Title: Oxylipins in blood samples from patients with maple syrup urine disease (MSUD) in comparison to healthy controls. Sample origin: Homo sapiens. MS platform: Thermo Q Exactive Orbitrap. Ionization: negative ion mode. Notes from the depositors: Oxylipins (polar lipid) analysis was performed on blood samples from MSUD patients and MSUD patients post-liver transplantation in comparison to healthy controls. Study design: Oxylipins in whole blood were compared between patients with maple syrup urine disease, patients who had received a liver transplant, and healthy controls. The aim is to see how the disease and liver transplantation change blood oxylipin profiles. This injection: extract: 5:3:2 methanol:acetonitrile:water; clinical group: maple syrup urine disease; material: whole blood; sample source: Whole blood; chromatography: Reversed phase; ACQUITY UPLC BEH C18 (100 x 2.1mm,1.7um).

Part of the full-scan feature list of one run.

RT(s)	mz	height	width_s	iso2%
43	209.849	1.8e5	4	-
43	236.077	1.8e5	4	-
43	326.110	1.6e5	3	-
44	177.859	3.0e5	4	-
44	174.860	2.7e5	5	-
44	671.083	1.5e5	2	-
44	151.889	3.2e5	3	-
44	246.832	2.9e5	6	-
44	228.860	2.8e5	7	-
44	153.867	2.3e5	5	-
44	210.028	1.5e5	4	-
44	148.894	1.3e5	3	-
44	244.835	3.7e5	7	-
44	178.858	2.9e5	5	-
44	419.989	2.4e5	8	-
44	166.883	2.2e5	3	-
44	245.043	1.5e5	4	-
44	193.034	1.5e5	4	-
44	472.055	1.3e5	4	-
44	206.850	1.3e5	5	-
44	454.054	1.1e5	2	-
45	464.973	2.9e5	4	-
45	633.127	2.6e5	5	-
45	260.026	2.5e5	4	-
45	326.065	2.4e5	5	-
45	115.919	2.3e5	6	-
45	230.857	2.2e5	4	-
45	148.863	2.2e5	4	-
45	650.104	1.9e5	4	-
45	360.867	1.5e5	5	-
45	199.001	1.4e5	5	-
45	169.993	1.4e5	3	-
45	306.095	1.4e5	5	-
45	121.896	1.4e5	2	-
45	332.955	1.3e5	4	-
45	480.929	1.3e5	5	-
45	292.036	1.2e5	2	-
45	329.061	1.1e5	4	-
45	385.999	1.1e5	3	-
45	427.014	4.0e5	3	-
45	449.000	3.2e5	4	-
45	119.898	2.6e5	3	-
45	450.878	2.5e5	3	-
45	499.955	2.3e5	4	-
45	434.903	2.2e5	5	-
45	455.902	1.9e5	4	-
45	164.839	1.7e5	4	-
45	131.089	1.7e5	7	-
45	259.940	1.4e5	2	-
45	463.978	1.4e5	5	-
45	208.848	1.1e5	5	-
45	452.875	9.8e4	2	-
45	442.009	9.8e4	2	-
45	170.892	3.0e5	4	-
45	482.974	2.8e5	4	-
45	385.957	2.1e5	6	-
45	176.858	2.0e5	5	-
45	362.051	1.8e5	4	-
45	172.889	1.2e5	3	-
45	350.996	1.1e5	5	-
45	324.890	7.4e4	5	-
46	211.001	4.3e5	5	-
46	134.942	3.9e5	4	-
46	401.953	3.6e5	9	-
46	163.027	3.3e5	5	-
46	604.070	3.0e5	5	-
46	453.905	3.0e5	5	-
46	305.069	3.0e5	5	-
46	145.037	2.9e5	3	-
46	207.014	2.9e5	5	-
46	232.902	2.9e5	4	-
46	319.044	2.7e5	3	-
46	212.849	2.5e5	5	-
46	313.053	2.1e5	5	-
46	162.841	2.0e5	5	-
46	216.928	2.0e5	4	-
46	349.054	2.0e5	4	-
46	474.923	2.0e5	3	-
46	114.933	2.0e5	5	-
46	210.848	1.9e5	4	-
46	404.055	1.9e5	5	-
46	121.039	1.9e5	5	-
46	162.892	1.8e5	6	-
46	729.998	1.7e5	2	-
46	483.981	1.7e5	4	-
46	112.039	1.7e5	5	-
46	182.861	1.7e5	4	-
46	594.877	1.7e5	4	-
46	659.087	1.6e5	4	-
46	321.966	1.6e5	3	-
46	261.073	1.6e5	4	-
46	155.864	1.6e5	5	-
46	444.033	1.5e5	4	-
46	289.033	1.5e5	3	-
46	304.923	1.5e5	4	-
46	499.037	1.4e5	2	-
46	643.112	1.3e5	4	-
46	206.869	1.3e5	4	-
46	161.011	1.3e5	5	-
46	437.930	1.2e5	4	-
46	175.027	1.2e5	4	-
46	114.055	1.1e5	4	-
46	336.052	1.1e5	4	-
46	658.068	1.1e5	4	-
46	116.034	1.1e5	6	-
46	159.893	1.1e5	6	-
46	321.064	1.1e5	1	-
46	160.892	1.0e5	5	-
46	216.918	1.0e5	5	-
46	266.946	1.0e5	2	-
46	277.023	1.0e5	3	-
46	338.067	4.5e5	5	-
46	241.012	4.3e5	6	-
46	300.005	4.3e5	7	-
46	194.946	3.2e5	5	-
46	368.009	2.8e5	7	-
46	527.103	2.3e5	4	-
46	459.112	2.2e5	4	-
46	594.999	2.0e5	5	-
46	677.086	2.0e5	4	-
46	654.124	2.0e5	4	-
46	111.007	1.9e5	6	-
46	466.999	1.8e5	4	-
46	674.041	1.8e5	4	-
46	159.113	1.8e5	4	-
46	266.967	1.7e5	3	-
46	203.103	1.7e5	6	-
46	300.049	1.7e5	5	-
46	337.020	1.7e5	3	-
46	588.075	1.6e5	6	-
46	139.050	1.6e5	4	-
46	515.068	1.5e5	4	-
46	232.893	1.5e5	5	-
46	157.097	1.5e5	5	-
46	198.808	1.4e5	5	-
46	605.157	1.4e5	3	-
46	187.072	1.3e5	4	-
46	256.015	1.2e5	3	-
46	243.027	1.2e5	4	-
46	304.906	1.2e5	4	-
46	230.015	1.2e5	4	-
46	138.066	1.1e5	4	-
46	661.114	1.0e5	4	-
46	638.147	9.8e4	3	-
46	709.118	9.7e4	4	-
46	123.055	9.5e4	2	-
46	250.973	7.5e4	4	-
46	261.028	3.2e5	10	-
46	479.929	2.8e5	5	-
46	621.130	2.6e5	4	-
46	158.924	2.3e5	5	-
46	400.886	1.8e5	4	-
46	402.994	1.7e5	5	-
46	463.954	1.3e5	4	-
46	264.998	1.1e5	2	-
46	438.841	9.8e4	2	-
46	742.068	2.9e5	5	-
46	379.972	2.9e5	5	-
46	636.086	2.8e5	4	-
46	692.042	2.7e5	4	-
46	404.043	2.7e5	4	-
46	557.043	1.9e5	4	-
46	669.036	1.9e5	4	-
46	695.087	1.8e5	4	-
46	583.174	1.5e5	3	-
46	167.977	1.5e5	4	-
46	718.113	1.4e5	3	-
46	477.076	1.3e5	4	-
46	165.024	1.3e5	4	-
46	403.951	1.2e5	5	-
46	647.910	1.1e5	3	-
46	517.037	1.1e5	3	-
46	458.948	1.1e5	4	-
46	771.024	1.0e5	3	-
46	288.120	1.0e5	3	-
46	391.008	9.9e4	3	-
46	154.008	9.1e4	2	-
46	650.955	6.5e4	3	-
47	367.010	3.0e5	7	-
47	193.815	2.6e5	5	-
47	380.016	2.3e5	4	-
47	329.031	1.9e5	5	-
47	687.034	1.5e5	3	-
47	362.929	1.4e5	3	-
47	653.062	1.2e5	4	-
47	196.811	1.2e5	3	-
47	381.969	1.1e5	4	-
47	122.984	7.9e4	4	-
47	118.926	7.5e4	3	-
47	174.040	6.5e4	3	-
47	154.918	1.8e5	6	-
47	411.031	1.6e5	5	-
47	148.963	1.5e5	5	-
47	164.071	8.8e4	3	-
48	631.080	2.8e5	4	-
48	445.006	2.7e5	2	-
48	351.997	2.7e5	6	-
48	152.011	2.5e5	4	-
48	246.941	2.4e5	6	-
48	683.991	2.0e5	3	-
